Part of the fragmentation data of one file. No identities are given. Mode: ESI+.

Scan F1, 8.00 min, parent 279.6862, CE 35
[252.0516,1] [251.0486,11] [250.1494,4] [249.0330,2] [236.0375,1] [227.1467,1] [207.1549,2] [206.1519,100]
[197.1466,3] [183.1492,10] [166.0863,2] [158.9861,4] [120.0809,6]

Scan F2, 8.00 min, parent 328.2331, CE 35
[311.0777,1] [310.0221,2] [309.0826,19] [302.1349,1] [286.9544,1] [284.1786,9] [284.1248,1] [283.1752,100]
[269.1021,1] [248.1646,1] [209.0444,1] [185.0808,1] [167.0703,1] [153.1022,1] [152.0706,4]

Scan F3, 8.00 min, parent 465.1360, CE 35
[447.1649,2] [396.9652,1] [344.1432,2] [334.1615,2] [327.0494,8] [327.0242,4] [326.0465,100] [326.0059,1]
[295.0752,2] [294.0727,33] [294.0515,17] [290.1454,1] [290.1136,4] [289.1120,10] [289.0915,23] [150.0066,10]

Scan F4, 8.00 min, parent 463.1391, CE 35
[454.0740,3] [453.0752,3] [446.1918,9] [446.1094,10] [445.1239,20] [421.0010,2] [420.1521,16] [419.1488,100]
[418.9797,5] [403.0309,4] [401.1378,3] [396.1310,8] [395.1275,16] [378.1204,16] [377.1168,31] [345.1319,7]
[344.1280,15] [339.0862,4] [333.9265,5] [329.1109,10] [327.1032,2] [322.0791,3] [321.0757,34] [303.0653,15]
[288.1222,3] [287.1388,2] [287.1022,9] [278.0892,4] [277.0860,25] [274.0400,6] [269.0898,4] [265.1181,2]
[260.0787,12] [260.0597,3] [259.0754,75] [188.0383,2]

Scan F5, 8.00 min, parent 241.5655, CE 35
[233.0702,6] [233.0563,7] [224.1223,3] [224.1099,8] [224.0966,9] [224.0862,2] [224.0602,3] [224.0447,7]
[224.0305,6] [223.1020,4] [223.0890,2] [219.0130,12] [218.9996,11] [218.0163,3] [218.0026,2] [213.0973,2]
[201.0016,3] [200.9897,2] [199.0811,3] [199.0694,3] [197.1221,2] [196.1179,3] [196.1049,8] [195.1070,3]
[183.0518,7] [183.0416,6] [182.0321,7] [182.0218,5] [180.0705,13] [180.0604,8] [162.0592,2] [114.0687,3]
[107.0514,2] [106.0390,7] [105.0349,100] [91.0559,6]

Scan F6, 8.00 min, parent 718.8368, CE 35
[710.3329,6] [709.8307,12] [702.0369,24] [701.3255,5] [701.0519,33] [700.8257,8] [675.3211,5] [675.0701,20]
[674.0652,36] [669.5737,5] [669.0715,7] [639.1059,13] [634.0421,11] [633.0383,23] [630.0761,5] [622.0811,6]
[621.0953,100] [620.0998,4] [617.0386,6] [616.0337,21] [615.0279,24] [603.0842,11] [601.0214,4] [590.2855,5]
[587.0074,6] [586.1497,6] [583.0113,6] [547.2709,26] [546.7695,51] [530.9917,12] [512.9811,9] [469.7326,4]
[454.9518,26] [383.1927,7] [345.1404,8] [327.1294,5]

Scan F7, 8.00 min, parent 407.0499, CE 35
[390.0509,1] [388.1379,1] [363.0469,2] [349.1829,2] [346.0609,1] [336.0403,3] [335.1106,1] [327.0801,3]
[309.0825,4] [293.0408,2] [292.0505,2] [288.1037,10] [287.1002,100] [274.0399,9] [273.0620,3] [260.0791,1]
[259.0755,1] [232.0964,3] [231.1123,1] [231.0627,4] [230.1178,5] [230.0810,1] [185.0808,2]

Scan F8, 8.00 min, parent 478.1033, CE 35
[462.1697,56] [462.0809,13] [461.1854,12] [461.0760,75] [460.0934,12] [435.1410,2] [434.1370,26] [434.1120,4]
[419.0760,4] [411.1000,5] [395.1277,26] [393.0892,5] [377.1172,43] [363.0863,7] [361.0842,3] [360.1008,5]
[345.1121,6] [344.1280,100] [339.0861,1] [336.0402,5] [327.1015,6] [322.0790,3] [321.0757,12] [319.0375,7]
[303.0654,5] [302.1380,2] [302.1027,2] [293.0584,3] [292.0502,1] [291.0629,2] [277.0860,12] [275.0446,9]
[274.0399,77] [273.0522,4] [272.0445,2] [259.0754,38]

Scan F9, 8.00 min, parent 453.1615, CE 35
[436.1708,8] [436.1316,4] [436.0818,2] [435.1293,18] [435.1051,2] [417.1557,14] [417.1200,8] [408.1740,3]
[408.1391,2] [407.1709,24] [407.1362,15] [394.0598,2] [389.1590,10] [389.1272,6] [371.1473,2] [315.1580,11]
[315.1345,6] [306.1022,3] [289.0940,12] [289.0730,5] [288.0703,100] [282.1247,4] [282.1043,2] [281.1012,11]
[270.0793,11] [270.0609,5] [263.1096,5] [263.0915,3] [242.0833,2] [235.1134,2] [199.0757,2] [198.0916,5]
[173.0590,7] [166.0893,25] [145.0630,2] [120.0824,2]

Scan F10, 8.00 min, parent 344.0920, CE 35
[344.0913,2] [340.0897,1] [339.0864,10] [328.0701,8] [327.2016,4] [327.1034,2] [327.0843,9] [327.0463,2]
[325.1262,1] [322.0792,11] [321.0758,100] [304.0683,6] [303.0652,53] [298.1400,2] [284.1677,4] [283.1765,6]
[278.0893,1] [277.0860,13] [267.1226,2] [260.0789,4] [259.0754,50] [244.0614,3] [230.1581,2] [229.1546,1]
[217.0384,1] [185.0921,1] [183.1014,1] [168.1019,4] [168.0115,2] [167.0681,3] [165.0910,4] [147.0805,2]
[116.0706,1]

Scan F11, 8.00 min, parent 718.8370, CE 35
[710.3323,6] [709.8309,13] [702.0366,25] [701.3270,7] [701.0517,34] [700.8254,9] [675.3197,6] [675.0697,20]
[674.0652,36] [669.5721,5] [669.0708,6] [639.1055,13] [634.0422,11] [633.0385,23] [630.0755,5] [621.0951,100]
[617.0381,5] [616.0340,21] [615.0279,25] [603.0840,12] [601.0205,5] [590.2847,6] [587.0070,7] [586.1502,7]
[583.0104,6] [547.7723,6] [547.2709,30] [546.7694,61] [530.9917,12] [512.9810,9] [472.9619,5] [469.7327,5]
[454.9518,29] [383.1924,7] [345.1404,9] [327.1300,6]

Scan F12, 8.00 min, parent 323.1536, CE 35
[306.1042,4] [306.0815,2] [243.0801,4] [243.0643,2] [226.0740,2] [226.0596,1] [194.1158,6] [194.1048,2]
[193.1123,100] [186.0232,3] [186.0128,1] [181.1007,3] [131.0544,3]
